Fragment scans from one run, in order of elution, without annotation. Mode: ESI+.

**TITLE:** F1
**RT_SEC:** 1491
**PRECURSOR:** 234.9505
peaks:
140.9207 <10> / 149.9014 <9> / 150.9658 <14> / 162.9203 <10> / 173.9271 <16> / 183.9493 <9> / 191.9394 <11> / 192.9493 <11> /
194.9501 <9> / 198.9303 <32> / 199.9231 <10> / 200.9467 <24> / 201.9537 <11> / 208.9278 <10> / 213.9285 <10> / 216.0111 <8> /
216.9404 <22> / 217.9430 <9> / 221.9231 <10> / 230.9277 <13> / 232.9281 <11> / 234.9538 <100>

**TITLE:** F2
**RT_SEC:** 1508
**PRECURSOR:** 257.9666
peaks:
131.0896 <8> / 133.9799 <16> / 134.0449 <9> / 158.9294 <21> / 180.9253 <10> / 194.9051 <9> / 195.1925 <8> / 198.9302 <60> /
199.9240 <10> / 208.9255 <9> / 214.9184 <12> / 216.9388 <25> / 218.9412 <10> / 225.9376 <9> / 232.9322 <9> / 234.9534 <100> /
236.9396 <14> / 237.9353 <8> / 246.2571 <8> / 252.9647 <11> / 254.9583 <10> / 257.9672 <20>

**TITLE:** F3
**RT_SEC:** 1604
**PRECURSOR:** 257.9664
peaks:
133.9773 <15> / 140.9169 <12> / 144.9070 <13> / 156.9786 <15> / 158.9289 <18> / 163.9825 <10> / 194.9118 <18> / 195.9082 <10> /
198.9288 <48> / 208.9281 <14> / 212.9174 <20> / 214.9200 <17> / 216.9346 <51> / 224.9165 <9> / 232.9433 <11> / 234.9505 <100> /
235.9502 <32> / 239.9617 <13> / 248.9360 <10> / 250.9480 <11> / 252.9569 <29> / 254.9666 <11>

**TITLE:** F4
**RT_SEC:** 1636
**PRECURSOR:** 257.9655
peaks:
133.9810 <8> / 140.9189 <12> / 166.1872 <8> / 194.9106 <10> / 194.9427 <8> / 198.9272 <32> / 199.9276 <11> / 212.9186 <8> /
214.9574 <8> / 216.9376 <26> / 217.9326 <10> / 218.9312 <9> / 219.9377 <11> / 230.9280 <18> / 231.2552 <8> / 232.9172 <11> /
234.9520 <100> / 235.9517 <14> / 248.9392 <13> / 250.9458 <14> / 252.9569 <27> / 257.9633 <8>

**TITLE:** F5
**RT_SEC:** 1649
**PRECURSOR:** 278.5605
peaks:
134.9469 <19> / 162.9417 <9> / 180.9529 <11> / 188.0550 <11> / 198.9304 <15> / 198.9595 <17> / 200.9339 <12> / 213.9195 <11> /
216.9445 <40> / 217.9403 <14> / 218.9384 <20> / 222.1284 <10> / 223.9218 <9> / 230.9263 <9> / 234.9517 <100> / 235.9538 <24> /
236.9504 <22> / 248.9394 <10> / 252.9594 <17> / 257.9639 <10> / 266.9392 <12> / 269.9314 <10>

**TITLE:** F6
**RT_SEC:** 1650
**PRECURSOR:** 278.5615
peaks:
134.9430 <18> / 172.9619 <11> / 198.9311 <49> / 199.9228 <17> / 202.9480 <11> / 212.9213 <9> / 213.9206 <18> / 216.9435 <24> /
217.9406 <10> / 218.9409 <12> / 228.9285 <11> / 230.9236 <21> / 234.9514 <100> / 235.9553 <9> / 236.9500 <27> / 244.9285 <9> /
248.9511 <9> / 252.9016 <10> / 252.9609 <13> / 253.9664 <9> / 257.9666 <14> / 275.9318 <9>

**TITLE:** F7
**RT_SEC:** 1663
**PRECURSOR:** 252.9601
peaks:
138.9610 <10> / 163.9651 <17> / 172.9616 <10> / 191.9565 <9> / 194.9112 <10> / 198.9232 <10> / 201.0104 <10> / 203.9109 <17> /
204.9454 <19> / 213.9249 <17> / 214.9166 <18> / 216.9428 <46> / 218.9446 <9> / 221.9204 <19> / 222.9253 <12> / 230.9335 <31> /
231.9423 <9> / 232.9357 <16> / 234.9508 <100> / 235.9521 <19> / 236.9500 <12> / 248.9404 <11>

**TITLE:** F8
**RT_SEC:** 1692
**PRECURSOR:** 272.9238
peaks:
158.9339 <13> / 180.9190 <9> / 193.7752 <8> / 194.9088 <11> / 198.8758 <8> / 198.9303 <52> / 203.9092 <8> / 210.9299 <9> /
216.9422 <43> / 225.0127 <9> / 226.9097 <8> / 230.9321 <9> / 232.2442 <8> / 232.9296 <12> / 234.9521 <100> / 240.9009 <9> /
250.9555 <11> / 252.9600 <19> / 257.9647 <23> / 258.9103 <8> / 267.9257 <8> / 269.9150 <14>

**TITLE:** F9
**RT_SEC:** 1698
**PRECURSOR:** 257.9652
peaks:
133.9793 <7> / 158.9256 <8> / 176.9386 <8> / 178.9035 <7> / 186.9277 <13> / 194.9102 <23> / 198.8904 <8> / 198.9290 <27> /
199.9357 <17> / 208.9267 <7> / 214.9188 <13> / 216.9413 <48> / 229.9419 <8> / 230.9352 <13> / 234.9508 <100> / 235.9530 <22> /
236.9539 <11> / 239.9645 <11> / 250.9405 <9> / 252.9585 <25> / 253.9985 <7> / 254.9563 <9>

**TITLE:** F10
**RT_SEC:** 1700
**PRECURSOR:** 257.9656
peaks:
98.9858 <8> / 105.9708 <9> / 125.9756 <9> / 158.9275 <32> / 182.9254 <10> / 194.9157 <13> / 198.9288 <42> / 199.9202 <13> /
208.9256 <10> / 212.9192 <11> / 213.9239 <9> / 214.9203 <11> / 214.9504 <8> / 216.9414 <40> / 219.9355 <13> / 232.9295 <9> /
234.9515 <100> / 235.9482 <19> / 236.9463 <23> / 248.9387 <11> / 252.9554 <27> / 257.9688 <15>

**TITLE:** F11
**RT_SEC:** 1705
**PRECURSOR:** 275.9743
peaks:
152.9578 <9> / 174.9211 <5> / 180.9469 <7> / 195.9081 <6> / 198.9312 <41> / 199.9254 <10> / 200.9229 <9> / 216.9419 <42> /
217.9481 <9> / 232.9273 <11> / 234.9529 <100> / 235.9497 <15> / 236.9602 <13> / 248.9443 <7> / 250.9424 <8> / 252.9609 <22> /
253.9593 <7> / 253.9821 <8> / 255.9010 <6> / 257.9676 <17> / 261.9304 <6> / 269.9215 <6>

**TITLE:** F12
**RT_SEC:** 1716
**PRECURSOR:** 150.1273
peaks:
98.9739 <3> / 107.0932 <3> / 110.9783 <3> / 116.9350 <6> / 120.0773 <5> / 121.0857 <5> / 122.0965 <3> / 128.0179 <2> /
130.0108 <2> / 133.9851 <4> / 134.0966 <21> / 134.9428 <5> / 135.1056 <100> / 136.1080 <10> / 148.1145 <2> / 150.1286 <55>

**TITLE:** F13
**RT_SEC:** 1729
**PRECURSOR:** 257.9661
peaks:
93.1078 <8> / 140.9167 <23> / 158.9258 <10> / 185.9087 <13> / 198.9286 <61> / 199.9343 <9> / 200.9240 <12> / 200.9476 <13> /
209.9286 <9> / 212.9235 <19> / 214.9196 <13> / 216.9408 <43> / 217.9469 <12> / 218.9240 <11> / 230.9187 <19> / 232.9282 <16> /
234.9512 <100> / 235.9314 <17> / 235.9568 <13> / 236.9472 <19> / 250.9368 <11> / 252.9565 <28>

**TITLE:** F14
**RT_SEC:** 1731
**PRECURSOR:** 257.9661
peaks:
84.9734 <9> / 87.0997 <9> / 158.9292 <15> / 173.0460 <10> / 176.9414 <14> / 194.9101 <23> / 198.9290 <49> / 204.0262 <10> /
205.9163 <10> / 212.9236 <18> / 216.9358 <32> / 218.9247 <10> / 228.8940 <9> / 230.9338 <16> / 231.9469 <14> / 232.9292 <13> /
234.9521 <100> / 235.9491 <10> / 236.9528 <15> / 239.9602 <11> / 252.9582 <24> / 257.9628 <16>

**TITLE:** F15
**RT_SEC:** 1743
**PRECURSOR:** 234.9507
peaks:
140.9160 <14> / 155.9223 <13> / 158.9261 <15> / 160.9134 <11> / 164.9243 <20> / 173.9316 <12> / 175.9496 <12> / 179.9770 <13> /
180.9218 <11> / 182.9436 <13> / 186.9164 <10> / 191.9417 <28> / 193.9493 <13> / 194.9573 <11> / 198.9313 <21> / 200.9447 <17> /
201.9489 <10> / 213.9404 <12> / 214.9207 <17> / 216.9435 <51> / 218.8974 <12> / 234.9515 <100>

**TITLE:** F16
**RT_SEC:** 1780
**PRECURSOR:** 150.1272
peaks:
89.9278 <3> / 91.0580 <2> / 107.0735 <3> / 115.9665 <3> / 116.9323 <6> / 117.8802 <3> / 119.0700 <4> / 120.0755 <17> /
121.0886 <7> / 130.0112 <3> / 133.9816 <7> / 134.0988 <18> / 134.9425 <7> / 135.1051 <100> / 136.1079 <9> / 150.1280 <47>

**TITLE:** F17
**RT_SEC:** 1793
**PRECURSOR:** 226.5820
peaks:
126.9651 <16> / 138.9633 <14> / 155.9189 <9> / 162.9734 <7> / 165.9386 <7> / 166.9586 <16> / 174.9830 <14> / 184.9362 <7> /
184.9696 <19> / 188.0591 <11> / 191.9407 <16> / 194.9370 <7> / 197.0643 <14> / 199.0529 <8> / 200.9469 <8> / 202.9540 <9> /
206.0715 <25> / 207.9825 <16> / 215.0764 <100> / 215.1176 <7> / 216.0854 <7> / 219.0678 <9>

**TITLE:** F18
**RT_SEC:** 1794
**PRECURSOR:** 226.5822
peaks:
98.9729 <6> / 110.9740 <11> / 126.9711 <5> / 135.0819 <7> / 139.9719 <5> / 140.9663 <5> / 149.0987 <7> / 156.9769 <9> /
159.0753 <10> / 163.1116 <6> / 166.9596 <11> / 177.1281 <11> / 178.1342 <6> / 182.9331 <6> / 184.9700 <13> / 195.9516 <5> /
197.0611 <13> / 199.0446 <6> / 206.0688 <25> / 215.0771 <100> / 216.0815 <6> / 219.0694 <5>

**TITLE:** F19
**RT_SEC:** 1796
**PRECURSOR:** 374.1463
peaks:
115.0344 <13> / 140.9890 <10> / 141.0168 <12> / 149.0984 <11> / 152.9848 <21> / 159.0298 <16> / 162.9979 <11> / 167.0059 <10> /
170.9967 <15> / 196.0138 <36> / 199.0225 <100> / 205.0173 <17> / 206.0691 <15> / 214.9861 <11> / 215.0758 <19> / 264.0745 <22> /
265.0753 <10> / 267.0729 <36> / 276.0750 <71> / 285.0816 <40> / 287.0973 <15> / 305.1029 <10>

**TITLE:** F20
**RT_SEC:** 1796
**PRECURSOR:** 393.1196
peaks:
119.0459 <8> / 144.9959 <8> / 149.0982 <11> / 160.8410 <9> / 166.0080 <12> / 171.0015 <12> / 251.0099 <8> / 254.0809 <11> /
264.0776 <10> / 267.0692 <15> / 276.0773 <53> / 277.0666 <12> / 278.9528 <8> / 285.0822 <100> / 287.0949 <16> / 305.1102 <11> /
325.1256 <9> / 354.8820 <9> / 355.8882 <9> / 368.8717 <10> / 374.1602 <11> / 390.0054 <10>

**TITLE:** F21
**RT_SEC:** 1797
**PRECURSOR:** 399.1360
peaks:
118.9711 <7> / 131.9835 <12> / 149.0917 <7> / 160.9871 <15> / 173.9311 <7> / 191.1352 <7> / 198.0027 <5> / 201.0106 <6> /
221.9242 <9> / 230.9271 <8> / 233.0031 <7> / 235.0082 <6> / 290.0717 <5> / 291.9121 <7> / 317.1137 <8> / 350.8587 <6> /
360.3686 <6> / 361.0448 <9> / 372.0056 <8> / 379.7194 <8> / 381.0117 <6> / 399.1364 <100>

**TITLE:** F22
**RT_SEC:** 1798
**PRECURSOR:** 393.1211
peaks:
124.9926 <11> / 126.9759 <11> / 152.9860 <13> / 170.9967 <15> / 175.0105 <20> / 189.0588 <14> / 196.0163 <16> / 197.0633 <17> /
205.0097 <12> / 215.0742 <26> / 254.0818 <17> / 264.0763 <13> / 267.0709 <30> / 276.0768 <100> / 277.0775 <16> / 277.1032 <13> /
285.0818 <84> / 294.0889 <25> / 314.1104 <11> / 319.1487 <11> / 374.1479 <25> / 374.6550 <20>

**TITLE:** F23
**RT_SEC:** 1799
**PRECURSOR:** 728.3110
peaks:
141.0179 <7> / 187.0070 <6> / 196.0130 <8> / 199.0215 <21> / 215.0765 <11> / 254.0805 <7> / 264.0682 <8> / 267.0684 <13> /
276.0768 <27> / 277.0797 <6> / 284.0315 <6> / 285.0811 <30> / 294.0861 <9> / 373.0922 <22> / 374.0947 <6> / 374.1504 <100> /
375.1498 <10> / 377.1553 <62> / 378.1588 <14> / 393.1228 <6> / 462.1616 <18> / 463.1726 <9>

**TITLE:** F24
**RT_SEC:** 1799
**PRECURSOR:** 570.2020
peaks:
192.9888 <11> / 212.9967 <10> / 214.9861 <18> / 233.0619 <14> / 261.0281 <11> / 274.0591 <11> / 276.9673 <16> / 279.0682 <11> /
283.0474 <13> / 286.0461 <14> / 288.9573 <10> / 313.0666 <12> / 322.0641 <15> / 330.9951 <11> / 392.0748 <11> / 393.1234 <58> /
399.1324 <10> / 402.1288 <100> / 403.1262 <11> / 411.1331 <10> / 465.0616 <10> / 481.1341 <14>

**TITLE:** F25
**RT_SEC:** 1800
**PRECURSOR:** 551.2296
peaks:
141.0181 <5> / 170.9960 <5> / 187.0076 <8> / 191.1472 <5> / 196.0152 <6> / 206.0703 <10> / 214.9913 <6> / 215.0772 <22> /
264.0749 <7> / 267.0701 <10> / 276.0766 <24> / 284.0318 <5> / 285.0810 <100> / 286.0802 <8> / 287.0901 <5> / 294.0869 <18> /
356.1335 <5> / 373.0968 <6> / 374.1484 <29> / 374.6507 <17> / 375.1539 <5> / 411.1334 <7>

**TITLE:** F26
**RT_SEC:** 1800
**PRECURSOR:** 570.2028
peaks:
223.9887 <9> / 243.0607 <9> / 252.9469 <7> / 260.9545 <8> / 272.9604 <9> / 276.9775 <9> / 287.0692 <7> / 301.9431 <8> /
341.1116 <8> / 350.1174 <7> / 369.0705 <8> / 388.9585 <8> / 392.9729 <7> / 393.1210 <34> / 394.1203 <8> / 395.1347 <10> /
401.0652 <10> / 402.1264 <100> / 402.1983 <7> / 403.1250 <12> / 481.1413 <17> / 549.0774 <9>

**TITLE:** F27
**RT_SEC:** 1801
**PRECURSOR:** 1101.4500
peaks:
233.0009 <14> / 313.0506 <14> / 331.0006 <25> / 349.0055 <16> / 354.9923 <12> / 391.0239 <12> / 392.0171 <10> / 393.0262 <11> /
393.1195 <31> / 394.1251 <10> / 402.1292 <42> / 411.1314 <14> / 453.1466 <20> / 551.1437 <20> / 569.1483 <30> / 570.1494 <11> /
570.2025 <25> / 570.7078 <10> / 747.2891 <100> / 747.7820 <13> / 748.2858 <39> / 1101.4656 <10>

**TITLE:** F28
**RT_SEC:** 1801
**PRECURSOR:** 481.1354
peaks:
110.9775 <12> / 138.9683 <12> / 140.9861 <12> / 152.9898 <15> / 158.9927 <16> / 162.9888 <11> / 186.9873 <34> / 189.0052 <14> /
196.9768 <19> / 204.9969 <20> / 214.9909 <28> / 222.9652 <11> / 233.0025 <19> / 235.1058 <11> / 279.0056 <26> / 331.1240 <12> /
393.1240 <11> / 402.1310 <34> / 439.1284 <100> / 440.1282 <17> / 457.1410 <50> / 458.1553 <16>

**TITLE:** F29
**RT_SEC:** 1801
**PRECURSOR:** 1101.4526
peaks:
232.9985 <18> / 275.0123 <33> / 318.9983 <17> / 321.0186 <11> / 331.0015 <27> / 349.0029 <12> / 373.0117 <17> / 391.0184 <20> /
393.1236 <27> / 394.1292 <11> / 399.1418 <16> / 402.1241 <33> / 481.1224 <12> / 509.1383 <31> / 551.1488 <26> / 552.1510 <13> /
569.1548 <40> / 570.1594 <24> / 570.7010 <15> / 747.2872 <100> / 747.7990 <20> / 748.2886 <20>

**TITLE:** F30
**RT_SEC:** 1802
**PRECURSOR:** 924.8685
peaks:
221.0661 <3> / 226.8739 <3> / 313.0541 <6> / 377.1517 <3> / 393.1200 <12> / 394.2681 <3> / 399.1296 <4> / 402.1267 <13> /
403.1225 <8> / 481.1463 <4> / 551.2534 <2> / 570.2141 <10> / 570.7078 <4> / 571.7176 <4> / 679.6909 <3> / 747.3013 <4> /
747.7850 <6> / 748.2996 <3> / 749.3168 <3> / 837.1386 <3> / 922.0127 <100> / 923.0114 <34>

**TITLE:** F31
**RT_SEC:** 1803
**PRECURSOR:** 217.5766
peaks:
98.9758 <9> / 107.0501 <11> / 110.9773 <16> / 114.9670 <8> / 128.9881 <10> / 131.0169 <10> / 134.0450 <9> / 144.9750 <17> /
145.0735 <9> / 149.0952 <10> / 159.0757 <10> / 160.0577 <14> / 169.0763 <9> / 179.0232 <9> / 191.9370 <17> / 197.0619 <22> /
198.0806 <16> / 200.9553 <9> / 206.0361 <11> / 206.0674 <41> / 207.0829 <12> / 215.0771 <100>

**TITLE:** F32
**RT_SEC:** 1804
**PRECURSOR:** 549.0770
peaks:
137.0990 <11> / 141.0172 <16> / 147.0066 <11> / 153.0087 <10> / 170.9961 <9> / 186.9947 <13> / 197.0618 <13> / 205.0117 <14> /
206.0732 <26> / 215.0780 <30> / 216.0753 <10> / 264.0764 <11> / 267.0711 <17> / 275.0304 <12> / 276.0753 <28> / 285.0826 <100> /
286.0843 <13> / 294.0882 <17> / 347.1230 <10> / 364.0952 <13> / 374.1514 <53> / 375.1494 <18>

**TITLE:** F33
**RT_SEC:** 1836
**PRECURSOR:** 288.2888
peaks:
107.1037 <6> / 182.9388 <6> / 189.9013 <6> / 191.9424 <6> / 193.9514 <11> / 214.9224 <6> / 219.9295 <6> / 222.9195 <6> /
224.9167 <6> / 225.9286 <6> / 228.9390 <7> / 233.9173 <8> / 237.8808 <6> / 244.9377 <6> / 245.8892 <7> / 251.9366 <6> /
264.9117 <6> / 268.9228 <7> / 270.2791 <8> / 274.9161 <6> / 277.9473 <6> / 288.2899 <100>

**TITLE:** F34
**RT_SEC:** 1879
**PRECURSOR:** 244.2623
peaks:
174.1120 <6> / 176.9020 <6> / 183.9539 <6> / 185.9089 <7> / 193.9503 <5> / 202.9555 <6> / 204.9393 <6> / 212.9249 <11> /
213.9193 <6> / 221.9249 <5> / 223.9366 <6> / 226.2514 <9> / 230.9290 <25> / 231.0042 <6> / 231.9273 <10> / 232.9284 <11> /
233.9142 <7> / 233.9476 <6> / 236.8810 <6> / 239.9336 <11> / 240.9420 <5> / 244.2633 <100>

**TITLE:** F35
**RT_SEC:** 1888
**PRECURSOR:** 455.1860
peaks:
289.9134 <9> / 312.9113 <10> / 323.8490 <14> / 329.1395 <9> / 335.8061 <9> / 338.8918 <8> / 350.8614 <9> / 352.3712 <9> /
357.8702 <14> / 368.8781 <9> / 370.7715 <10> / 387.3315 <9> / 388.8473 <15> / 389.8504 <11> / 396.8537 <10> / 406.2086 <9> /
413.8782 <11> / 414.8356 <12> / 414.8678 <9> / 417.8512 <10> / 421.7618 <8> / 455.1867 <100>

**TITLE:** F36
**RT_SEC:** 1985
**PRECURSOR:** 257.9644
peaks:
124.9785 <8> / 158.9321 <10> / 183.9133 <9> / 186.9237 <11> / 189.9723 <9> / 191.9510 <9> / 194.9106 <10> / 198.9300 <41> /
209.9511 <8> / 212.9223 <14> / 214.9199 <14> / 216.9332 <37> / 218.9417 <10> / 220.9387 <8> / 230.9318 <18> / 232.9225 <19> /
234.9482 <100> / 236.9497 <28> / 237.2829 <8> / 248.9399 <10> / 250.9405 <15> / 252.9631 <20>

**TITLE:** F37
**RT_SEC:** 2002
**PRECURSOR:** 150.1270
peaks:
99.9593 <5> / 107.0710 <10> / 108.0747 <7> / 110.0053 <5> / 120.0799 <9> / 121.0846 <5> / 130.0084 <4> / 134.0960 <14> /
134.9404 <6> / 134.9948 <5> / 135.1068 <45> / 136.1071 <20> / 150.1273 <100>

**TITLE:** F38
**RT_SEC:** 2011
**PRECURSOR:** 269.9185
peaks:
158.1912 <100> / 159.1908 <56> / 174.9080 <67> / 179.0099 <85> / 198.0103 <81> / 210.9772 <43> / 221.8503 <89> / 224.8976 <72> /
230.9306 <63> / 244.9154 <63> / 250.9394 <87> / 251.9147 <61> / 260.9150 <52> / 262.9180 <77> / 267.9331 <70> / 269.9169 <48>

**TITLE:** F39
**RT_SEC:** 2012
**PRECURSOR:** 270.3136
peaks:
156.9679 <8> / 158.1886 <31> / 170.8793 <8> / 190.9457 <7> / 194.9072 <7> / 200.9423 <8> / 212.9150 <13> / 214.9073 <7> /
229.9266 <8> / 230.9311 <13> / 231.8903 <8> / 233.9122 <8> / 235.9131 <10> / 239.9360 <8> / 241.9270 <9> / 243.2555 <8> /
248.9013 <7> / 253.9302 <9> / 259.9254 <7> / 260.9138 <12> / 262.9301 <15> / 270.3149 <100>

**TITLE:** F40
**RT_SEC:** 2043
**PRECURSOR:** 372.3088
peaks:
144.1007 <6> / 236.8703 <5> / 268.8681 <5> / 270.9291 <6> / 279.9001 <5> / 290.9041 <6> / 299.9046 <5> / 306.3416 <5> /
312.9099 <7> / 313.2427 <10> / 318.8539 <5> / 318.8807 <9> / 321.1845 <5> / 334.8888 <5> / 336.3749 <5> / 336.8799 <7> /
349.8866 <5> / 354.8850 <13> / 355.8952 <6> / 360.3820 <5> / 360.8678 <5> / 372.3120 <100>

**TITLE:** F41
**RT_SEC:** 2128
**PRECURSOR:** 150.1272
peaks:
76.8861 <2> / 76.9610 <3> / 88.9557 <3> / 106.9055 <2> / 107.0752 <2> / 110.9745 <3> / 115.9738 <3> / 116.9331 <3> /
120.0813 <16> / 121.0902 <6> / 122.0989 <2> / 130.0179 <3> / 132.0789 <2> / 133.9804 <3> / 134.0973 <37> / 134.9481 <3> /
135.1050 <100> / 136.1058 <8> / 137.1138 <2> / 143.9801 <3> / 148.1165 <4> / 150.1291 <75>

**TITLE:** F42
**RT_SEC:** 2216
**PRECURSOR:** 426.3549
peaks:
135.1184 <4> / 144.1048 <14> / 223.9276 <3> / 295.1960 <3> / 303.8335 <3> / 306.0241 <3> / 321.3867 <3> / 327.8739 <4> /
328.8893 <3> / 329.8849 <3> / 334.1425 <3> / 336.8867 <3> / 343.3820 <3> / 357.8693 <5> / 361.2219 <3> / 364.9019 <4> /
367.2872 <4> / 389.8534 <3> / 395.8457 <3> / 397.3381 <3> / 421.0141 <3> / 426.3571 <100>

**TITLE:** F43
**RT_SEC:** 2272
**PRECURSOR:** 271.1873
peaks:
130.0649 <31> / 136.9334 <19> / 158.9287 <30> / 159.0668 <56> / 160.0703 <19> / 168.0859 <80> / 172.0732 <54> / 173.0785 <20> /
184.0752 <100> / 185.0842 <90> / 185.9058 <24> / 186.0866 <25> / 186.1013 <22> / 198.0940 <30> / 208.0784 <23> / 230.9254 <32> /
238.9366 <24> / 239.9561 <23> / 250.9477 <21> / 260.9204 <23> / 262.8992 <23> / 271.1865 <77>

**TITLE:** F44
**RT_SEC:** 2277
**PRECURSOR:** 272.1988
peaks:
126.1182 <7> / 130.0569 <9> / 158.9272 <13> / 159.0683 <100> / 160.0727 <14> / 172.0746 <63> / 173.0832 <24> / 184.0751 <31> /
185.0821 <36> / 185.9040 <11> / 186.0909 <24> / 187.0936 <9> / 198.0930 <8> / 198.9309 <7> / 221.7847 <7> / 230.0561 <7> /
232.9331 <21> / 237.9388 <7> / 240.9723 <7> / 252.9332 <9> / 263.9272 <8> / 270.1855 <70>

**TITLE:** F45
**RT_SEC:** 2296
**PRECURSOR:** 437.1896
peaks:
238.9242 <7> / 247.8883 <6> / 249.9458 <6> / 282.8863 <7> / 292.9034 <6> / 295.2484 <6> / 304.8219 <6> / 305.3775 <6> /
314.8583 <7> / 329.8872 <6> / 332.8614 <6> / 340.8372 <6> / 350.8812 <11> / 368.9258 <7> / 379.1766 <6> / 385.9037 <6> /
386.3413 <6> / 396.8800 <9> / 396.9090 <9> / 414.8829 <10> / 416.1897 <6> / 437.1941 <100>

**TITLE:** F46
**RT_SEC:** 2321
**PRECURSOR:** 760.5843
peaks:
104.1019 <4> / 124.9981 <5> / 184.0735 <100> / 185.0778 <9> / 186.0744 <5> / 464.7655 <7> / 540.7588 <6> / 544.7839 <6> /
732.7312 <6> / 760.5896 <21>

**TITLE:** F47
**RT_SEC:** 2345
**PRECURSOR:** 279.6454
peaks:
112.9935 <18> / 118.9213 <29> / 124.9943 <41> / 136.9311 <19> / 147.0112 <21> / 180.9552 <22> / 181.0284 <35> / 184.0763 <31> /
185.0718 <32> / 198.9322 <31> / 199.0556 <23> / 202.9199 <19> / 202.9992 <20> / 234.8850 <22> / 234.9052 <20> / 240.1022 <100> /
244.9252 <22> / 252.1371 <16> / 254.0235 <24> / 260.9261 <17> / 267.9419 <21> / 271.1838 <19>

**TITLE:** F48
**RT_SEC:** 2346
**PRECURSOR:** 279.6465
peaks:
116.9858 <18> / 124.9996 <41> / 158.0341 <15> / 162.9217 <15> / 162.9507 <15> / 167.0441 <18> / 167.1803 <18> / 180.9534 <23> /
181.0338 <42> / 184.0735 <78> / 198.9531 <17> / 199.9393 <17> / 236.9442 <20> / 240.0978 <100> / 241.1040 <18> / 250.1250 <17> /
256.9374 <20> / 259.1226 <18> / 261.9169 <19> / 266.9423 <15> / 269.1380 <18> / 271.1429 <28>

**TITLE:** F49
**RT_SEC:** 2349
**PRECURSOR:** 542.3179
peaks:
135.1210 <10> / 146.9822 <50> / 184.0750 <100> / 185.0747 <14> / 270.2779 <11> / 290.0960 <9> / 296.0967 <9> / 315.8722 <9> /
316.8624 <10> / 337.2744 <19> / 338.2847 <11> / 339.9904 <9> / 457.0114 <9> / 465.8689 <10> / 467.4151 <12> / 483.2387 <17> /
484.2682 <12> / 495.0948 <8> / 498.4875 <50> / 507.5114 <19> / 510.5106 <11> / 542.3207 <30>

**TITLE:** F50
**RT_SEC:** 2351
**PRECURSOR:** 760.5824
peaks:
104.1075 <6> / 125.0007 <6> / 184.0759 <100> / 185.0808 <10> / 186.0725 <6> / 197.0609 <7> / 350.9133 <7> / 554.1949 <6> /
722.7057 <7> / 760.5915 <32>

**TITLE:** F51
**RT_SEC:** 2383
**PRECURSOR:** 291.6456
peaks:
86.0955 <15> / 104.1075 <55> / 112.9937 <20> / 118.9218 <14> / 125.0018 <18> / 129.0737 <15> / 140.0517 <16> / 158.0391 <14> /
159.0479 <14> / 162.9426 <28> / 180.9570 <21> / 184.0734 <100> / 192.9621 <18> / 205.0609 <17> / 210.9684 <33> / 228.9777 <16> /
229.1046 <19> / 235.9079 <18> / 240.0975 <21> / 260.9026 <17> / 263.9222 <22> / 270.2450 <15>

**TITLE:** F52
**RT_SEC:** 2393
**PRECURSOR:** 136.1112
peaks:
92.0517 <8> / 93.0540 <8> / 106.0667 <10> / 107.0745 <7> / 115.9751 <9> / 116.9354 <13> / 120.0820 <17> / 120.9360 <6> /
121.0889 <100> / 122.0837 <9> / 123.0938 <5> / 124.9766 <7> / 133.0911 <8> / 133.9803 <8> / 134.0933 <8> / 136.1111 <59>

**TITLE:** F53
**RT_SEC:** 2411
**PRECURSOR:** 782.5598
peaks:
111.1196 <3> / 124.9989 <4> / 137.1467 <6> / 146.9814 <17> / 184.0730 <100> / 185.0824 <4> / 467.2451 <3> / 514.5869 <5> /
577.5248 <10> / 578.5328 <4> / 599.4953 <6> / 599.5463 <5> / 600.4917 <4> / 704.7225 <7> / 723.4678 <8> / 754.0992 <5>

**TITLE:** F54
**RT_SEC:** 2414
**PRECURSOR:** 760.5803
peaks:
125.0017 <7> / 144.9263 <3> / 151.9627 <3> / 184.0738 <100> / 185.0762 <11> / 186.0773 <3> / 478.3183 <4> / 655.5374 <4> /
670.6990 <2> / 689.1938 <3> / 719.6626 <3> / 754.1317 <4> / 760.5858 <18>

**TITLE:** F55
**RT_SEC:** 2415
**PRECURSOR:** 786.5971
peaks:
111.0339 <6> / 124.9973 <6> / 146.9821 <12> / 184.0740 <100> / 185.0791 <13> / 186.0733 <5> / 352.2723 <4> / 577.4950 <5> /
578.4968 <5> / 599.4956 <6> / 600.5016 <8> / 603.5236 <4> / 604.5349 <4> / 732.6308 <5> / 740.4770 <3> / 767.6931 <4> /
782.5797 <6> / 783.5723 <10> / 784.5909 <12> / 786.5869 <9>

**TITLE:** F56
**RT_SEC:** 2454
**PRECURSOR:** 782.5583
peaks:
110.1056 <4> / 124.9968 <3> / 146.9827 <21> / 184.0745 <100> / 185.0792 <5> / 441.2475 <5> / 504.3553 <3> / 577.5162 <5> /
599.5076 <4> / 600.4937 <3> / 601.5113 <4> / 634.7272 <5> / 723.5044 <3> / 724.4853 <4> / 764.6728 <3> / 782.5685 <10>

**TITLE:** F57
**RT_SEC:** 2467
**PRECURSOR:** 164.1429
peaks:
106.9059 <10> / 106.9655 <10> / 120.0790 <5> / 121.0858 <6> / 125.9775 <7> / 133.9803 <13> / 134.0960 <44> / 135.1050 <39> /
136.1085 <6> / 142.9915 <6> / 146.0864 <7> / 147.0864 <6> / 148.1101 <5> / 149.1201 <18> / 150.1241 <5> / 162.1260 <4> /
164.1436 <100>

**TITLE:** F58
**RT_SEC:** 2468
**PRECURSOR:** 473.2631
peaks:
136.9323 <15> / 195.0002 <21> / 254.0201 <20> / 260.9171 <25> / 290.9292 <21> / 292.9003 <22> / 308.9521 <16> / 313.2748 <62> /
314.2096 <24> / 314.2712 <20> / 359.9156 <20> / 379.2811 <25> / 393.8324 <19> / 414.8580 <15> / 415.2194 <55> / 423.0889 <23> /
433.2329 <100> / 433.4153 <20> / 434.2297 <56> / 451.2402 <23> / 452.2839 <22> / 453.7292 <17>

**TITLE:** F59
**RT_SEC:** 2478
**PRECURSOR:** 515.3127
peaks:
104.1089 <23> / 146.9799 <23> / 313.2748 <16> / 338.8910 <12> / 341.1530 <11> / 415.2139 <14> / 419.2449 <8> / 429.8605 <10> /
459.2497 <100> / 459.3293 <14> / 460.2449 <29> / 479.3475 <7> / 490.1343 <13> / 515.3141 <71>

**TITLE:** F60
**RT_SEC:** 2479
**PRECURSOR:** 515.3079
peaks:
83.0870 <11> / 104.1076 <45> / 105.1066 <11> / 146.9829 <27> / 313.2740 <25> / 334.9545 <8> / 394.2046 <10> / 415.2001 <8> /
420.1458 <10> / 431.1738 <7> / 452.8163 <7> / 457.3193 <12> / 459.2503 <100> / 460.2503 <20> / 466.7658 <11> / 478.2455 <8> /
478.3059 <7> / 478.3427 <7> / 479.7627 <11> / 512.2680 <12> / 515.3123 <76>

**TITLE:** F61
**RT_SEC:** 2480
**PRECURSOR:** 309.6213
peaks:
104.1022 <52> / 125.0042 <28> / 184.0632 <46> / 195.0646 <50> / 210.9648 <31> / 228.9839 <39> / 249.1482 <34> / 254.9997 <30> /
260.9182 <47> / 265.9026 <33> / 267.7277 <37> / 267.7822 <31> / 268.1498 <57> / 270.0424 <33> / 270.7322 <37> / 277.1234 <29> /
277.1559 <100> / 286.1613 <95> / 288.1711 <29> / 290.9050 <36> / 295.1987 <37> / 302.2484 <45>

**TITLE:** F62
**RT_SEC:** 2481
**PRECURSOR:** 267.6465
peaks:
104.1042 <34> / 113.1535 <31> / 118.9249 <33> / 124.9921 <31> / 130.0219 <38> / 130.9975 <25> / 158.0344 <24> / 161.8762 <27> /
162.9453 <33> / 167.0442 <27> / 180.9592 <58> / 181.0531 <27> / 184.0732 <100> / 185.8842 <30> / 192.9570 <42> / 194.1315 <25> /
198.9709 <41> / 212.1436 <65> / 228.9789 <26> / 233.9171 <27> / 239.9266 <26> / 240.0474 <33>

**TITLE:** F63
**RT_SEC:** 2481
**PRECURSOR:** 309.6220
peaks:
104.1089 <16> / 136.9399 <19> / 149.0406 <18> / 158.0454 <32> / 181.0275 <17> / 184.0737 <100> / 185.0800 <24> / 192.9553 <20> /
254.9879 <15> / 258.0478 <16> / 268.1481 <28> / 269.1545 <16> / 269.9163 <18> / 272.9087 <18> / 277.1548 <74> / 278.9623 <20> /
279.1483 <17> / 285.0747 <15> / 286.1555 <32> / 287.7124 <14> / 290.9009 <16> / 296.0678 <15>

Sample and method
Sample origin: Homo sapiens
Acquired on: maXis
Study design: Metabolomics of human cystic fibrosis lung tissue samples analysed by mass spectrometry.
Clinical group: cystic fibrosis
Method: maXis instrument
Material: lung tissue
Project: CysticFibrosis LungTissue
Accession: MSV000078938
